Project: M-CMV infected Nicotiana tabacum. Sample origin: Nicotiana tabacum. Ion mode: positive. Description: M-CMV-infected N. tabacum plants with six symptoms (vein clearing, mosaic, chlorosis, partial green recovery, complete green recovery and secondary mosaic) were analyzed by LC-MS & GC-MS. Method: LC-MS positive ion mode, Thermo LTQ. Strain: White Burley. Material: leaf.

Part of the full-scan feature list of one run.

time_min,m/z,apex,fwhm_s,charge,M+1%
4.16,591.2,6.3e4,2,1,55
4.17,548.2,4.7e5,2,1,50
4.17,553.4,1.6e5,2,1,44
4.17,209.2,1.2e5,2,-,-
4.17,531.2,9.5e4,2,1,41
4.18,96.0,4.4e5,5,-,-
4.19,348.2,5.8e4,2,1,23
4.19,805.3,5.5e4,3,1,51
4.20,348.3,5.2e4,4,1,26
4.21,342.2,1.3e5,2,1,26
4.23,212.1,1.3e6,2,1,25
4.23,195.2,2.0e5,2,-,-
4.23,194.2,6.7e4,2,-,-
4.23,217.1,6.1e4,3,-,-
4.24,250.2,5.4e4,2,-,-
4.26,549.2,1.2e5,3,1,45
4.28,450.3,4.3e5,2,1,25
4.28,455.4,3.1e5,2,1,23
4.28,246.3,1.2e5,2,1,19
4.28,954.6,8.0e4,2,1,79
4.29,807.4,7.1e4,2,1,46
4.31,318.1,7.4e4,2,1,21
4.34,359.4,1.1e5,2,1,30
4.34,488.1,7.1e4,2,1,26
4.36,357.4,7.9e4,2,1,26
4.37,96.1,3.5e5,3,-,-
4.37,372.1,1.3e5,2,1,16
4.45,807.4,2.4e6,2,1,45
4.45,829.6,7.8e5,2,1,48
4.45,851.5,1.2e5,2,1,44
4.48,954.6,1.5e5,2,1,73
4.52,347.3,5.6e4,2,1,30
4.54,403.3,1.2e5,2,1,26
4.56,374.2,9.9e4,2,1,21
4.57,470.3,1.0e6,2,1,25
4.57,475.3,3.7e5,2,1,24
4.58,394.3,2.6e5,2,1,26
4.58,399.4,1.4e5,2,1,23
4.60,288.1,1.0e5,2,1,23
4.60,293.3,9.7e4,2,1,15
